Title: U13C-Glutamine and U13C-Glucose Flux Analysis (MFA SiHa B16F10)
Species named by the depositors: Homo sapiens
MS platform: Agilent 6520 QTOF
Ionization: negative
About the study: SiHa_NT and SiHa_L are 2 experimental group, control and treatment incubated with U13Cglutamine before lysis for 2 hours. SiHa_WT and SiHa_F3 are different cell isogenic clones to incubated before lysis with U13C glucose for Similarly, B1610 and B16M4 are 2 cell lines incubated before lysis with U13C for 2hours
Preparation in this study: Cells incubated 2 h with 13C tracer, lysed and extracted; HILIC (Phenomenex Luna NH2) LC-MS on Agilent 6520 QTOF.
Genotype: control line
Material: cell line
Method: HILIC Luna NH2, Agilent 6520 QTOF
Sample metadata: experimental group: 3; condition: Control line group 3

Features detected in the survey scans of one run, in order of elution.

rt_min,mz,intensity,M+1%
12.57,674.855,1.3e3,-
12.58,258.986,3.4e3,-
12.58,474.940,3.2e3,-
12.58,570.869,1.3e3,-
12.58,612.808,1.1e3,-
12.60,710.873,1.1e3,-
12.62,308.099,1.6e3,-
12.62,546.884,1.1e3,-
12.63,492.899,1.3e3,-
12.63,336.962,1.3e3,-
12.63,120.033,1.0e3,-
12.65,247.984,1.9e3,-
12.65,465.054,1.1e3,-
12.67,277.092,1.8e3,-
12.67,155.947,1.3e3,-
12.67,564.858,1.1e3,-
12.67,544.917,1.1e3,-
12.67,262.941,1.0e3,-
12.68,516.855,1.2e3,-
12.68,652.845,1.1e3,-
12.70,540.909,1.5e3,-
12.70,594.810,1.4e3,-
12.70,492.891,1.3e3,-
12.72,288.059,2.1e3,-
12.72,288.971,1.1e3,-
12.73,328.897,1.3e3,-
12.73,262.935,1.2e3,-
12.75,574.894,1.2e3,-
12.75,464.899,1.2e3,-
12.75,568.877,1.1e3,-
12.75,330.988,1.0e3,-
12.77,289.065,1.4e3,-
12.77,292.073,1.2e3,-
12.77,718.764,1.0e3,-
12.78,320.963,1.2e3,-
12.78,410.891,1.1e3,-
12.80,131.082,3.3e3,-
12.80,486.884,1.1e3,-
12.82,540.901,1.2e3,-
12.83,286.904,1.2e3,-
12.83,462.916,1.1e3,-
12.87,358.940,2.3e3,-
12.88,178.058,1.3e3,-
12.88,516.843,1.0e3,-
12.90,458.908,2.0e3,-
12.90,180.954,1.8e3,-
12.92,440.941,1.7e3,-
12.93,540.823,1.8e3,-
12.93,388.031,1.1e3,-
12.95,195.084,2.9e3,-
12.95,164.976,2.8e3,-
12.95,267.072,1.5e3,-
12.95,594.799,1.5e3,-
13.00,328.896,1.4e3,-
13.00,570.854,1.0e3,-
13.02,286.904,1.1e3,-
13.02,265.150,1.1e3,-
13.03,376.906,3.2e3,-
13.07,177.984,2.0e3,-
13.08,440.867,2.5e3,-
13.08,358.940,2.2e3,-
13.08,540.827,2.0e3,-
13.08,428.851,1.7e3,-
13.10,612.799,2.3e3,-
13.10,416.896,1.6e3,-
13.10,178.981,1.4e3,-
13.10,193.049,1.1e3,-
13.10,288.968,1.0e3,-
13.12,255.107,2.1e3,-
13.12,255.233,1.9e3,-
13.12,341.037,1.1e3,-
13.13,238.958,1.9e3,-
13.15,718.760,1.4e3,-
13.17,94.981,2.4e3,-
13.17,302.949,1.9e3,-
13.17,180.950,1.5e3,-
13.18,336.905,1.2e3,-
13.18,280.905,1.1e3,-
13.20,254.960,3.7e3,-
13.20,534.813,2.0e3,-
13.20,124.009,1.0e3,-
13.23,556.798,1.4e3,-
13.23,344.868,1.2e3,-
13.23,415.060,1.1e3,-
13.25,930.687,2.1e3,-
13.25,328.892,1.8e3,-
13.25,174.954,1.4e3,-
13.25,355.042,1.3e3,-
13.27,276.942,3.3e3,-
13.27,352.861,1.8e3,-
13.27,238.956,1.6e3,-
13.27,200.962,1.1e3,-
13.28,512.832,1.9e3,-
13.28,450.832,1.5e3,-
13.30,506.831,3.4e3,-
13.30,546.826,1.8e3,-
13.30,562.803,1.6e3,-
13.30,355.039,1.2e3,-
13.30,288.892,1.2e3,-
13.30,336.958,1.1e3,-
13.32,824.724,2.9e3,-
13.32,407.013,1.2e3,-
13.32,354.860,1.1e3,-
13.33,222.926,2.1e3,-
13.33,347.885,1.3e3,-
13.35,350.870,1.7e3,-
13.35,118.050,1.3e3,-
13.35,288.897,1.2e3,-
13.37,456.836,2.0e3,-
13.37,246.901,1.4e3,-
13.38,612.794,3.3e3,-
13.38,221.053,1.5e3,-
13.40,434.855,3.2e3,-
13.40,540.819,1.8e3,-
13.40,322.887,1.3e3,-
13.40,262.924,1.3e3,-
13.40,458.833,1.1e3,-
13.45,983.000,1.5e3,-
13.45,301.050,1.1e3,-
13.47,259.977,1.2e3,-
13.47,155.011,1.1e3,-
13.47,157.018,1.1e3,-
13.47,275.107,1.0e3,-
13.50,222.927,1.7e3,-
13.50,259.125,1.1e3,-
13.52,259.130,1.1e3,-
13.53,154.012,2.5e3,-
13.53,286.897,1.3e3,-
13.55,132.031,3.6e3,-
13.55,135.039,1.7e3,-
13.55,141.125,1.3e3,-
13.55,233.051,1.3e3,-
13.55,156.020,1.2e3,-
13.55,157.021,1.2e3,-
13.57,315.987,2.3e3,-
13.57,277.001,2.0e3,-
13.57,285.997,1.5e3,-
13.57,305.028,1.5e3,-
13.57,285.099,1.5e3,-
13.57,546.824,1.3e3,-
13.57,331.268,1.1e3,-
13.58,250.032,2.5e3,-
13.58,315.990,2.2e3,-
13.58,421.954,2.1e3,43
13.58,212.032,1.1e3,-
13.58,339.062,1.0e3,-
13.60,151.062,2.5e3,-
13.60,134.037,1.6e3,-
13.60,345.020,1.5e3,-
13.60,278.006,1.5e3,-
13.60,359.043,1.4e3,-
13.60,189.941,1.0e3,-
13.62,275.999,3.3e3,-
13.62,171.038,3.2e3,-
13.62,172.041,2.7e3,-
13.62,381.963,2.7e3,-
13.62,180.952,1.5e3,-
13.62,315.083,1.2e3,-
13.62,228.046,1.1e3,-
13.63,419.948,3.5e3,25
13.63,252.037,1.8e3,-
13.63,487.927,1.7e3,-
13.63,319.092,1.0e3,-
13.65,210.025,2.4e3,-
13.65,173.041,1.9e3,-
13.65,591.885,1.3e3,-
13.65,380.959,1.1e3,-
13.65,337.063,1.1e3,-
13.67,130.042,1.9e3,-
13.67,317.091,1.5e3,-
13.67,368.881,1.1e3,-
13.68,525.912,1.9e3,-
13.70,263.069,1.4e3,-
13.72,286.895,1.1e3,-
13.75,208.067,1.2e3,-
13.75,263.008,1.2e3,-
13.77,164.969,3.3e3,-
13.77,328.890,1.3e3,-
13.80,98.952,3.3e3,-
13.80,246.899,1.5e3,-
13.82,180.951,1.4e3,-
13.83,227.101,2.6e3,-
13.85,174.059,2.0e3,-
13.85,247.043,1.8e3,-
13.85,163.049,1.1e3,-
13.85,277.098,1.1e3,-
13.88,134.047,1.6e3,-
13.88,263.067,1.5e3,-
13.88,286.900,1.2e3,-
13.90,357.026,3.6e3,15
13.90,563.037,2.0e3,-
13.90,198.910,1.2e3,-
13.92,164.966,3.4e3,-
13.92,247.041,1.9e3,-
13.92,542.057,1.4e3,-
13.92,755.046,1.1e3,-
13.93,230.928,3.7e3,-
13.93,167.080,2.9e3,-
13.93,502.982,2.1e3,-
13.93,568.953,1.6e3,-
